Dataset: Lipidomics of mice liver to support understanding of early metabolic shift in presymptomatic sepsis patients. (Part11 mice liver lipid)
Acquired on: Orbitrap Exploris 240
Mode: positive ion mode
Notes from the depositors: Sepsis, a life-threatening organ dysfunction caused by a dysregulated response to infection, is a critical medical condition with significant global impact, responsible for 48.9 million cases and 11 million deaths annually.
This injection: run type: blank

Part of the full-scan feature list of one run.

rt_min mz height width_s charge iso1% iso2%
13.31 905.090 2.4e5 7 - - -
13.31 901.535 2.4e5 6 - - -
13.31 816.267 2.2e5 6 3 132 -
13.32 202.078 1.1e6 28 - - -
13.32 819.603 9.9e5 5 - - -
13.32 806.596 7.5e5 8 - - -
13.32 776.016 6.6e5 5 - - -
13.32 754.777 6.6e5 5 - - -
13.32 767.065 6.1e5 12 2 67 -
13.32 782.132 6.1e5 7 3 85 -
13.32 777.460 6.0e5 8 - - -
13.32 766.121 5.7e5 7 - - -
13.32 790.463 5.7e5 7 - - -
13.32 848.625 5.7e5 7 - - -
13.32 819.481 5.7e5 9 - - -
13.32 800.255 5.6e5 4 - - -
13.32 780.575 5.6e5 7 - - -
13.32 828.609 5.4e5 9 - - -
13.32 803.091 5.3e5 10 2 128 -
13.32 823.355 5.2e5 5 - - -
13.32 777.351 5.1e5 5 - - -
13.32 796.808 5.1e5 5 - - -
13.32 796.698 5.0e5 4 - - -
13.32 813.151 4.9e5 3 - - -
13.32 841.618 4.9e5 8 - - -
13.32 803.481 4.8e5 3 - - -
13.32 783.689 4.7e5 5 3 106 -
13.32 813.975 4.7e5 7 - - -
13.32 835.618 4.5e5 10 2 94 -
13.32 761.228 4.5e5 5 - - -
13.32 1184.125 4.5e5 5 - - -
13.32 869.645 4.5e5 18 - - -
13.32 823.226 4.4e5 12 - - -
13.32 761.342 4.4e5 8 3 106 -
13.32 852.252 4.3e5 7 - - -
13.32 870.639 4.3e5 8 - - -
13.32 790.249 4.3e5 7 - - -
13.32 950.703 4.2e5 7 1 53 -
13.32 841.369 4.1e5 5 - - -
13.32 824.609 4.0e5 12 2 154 -
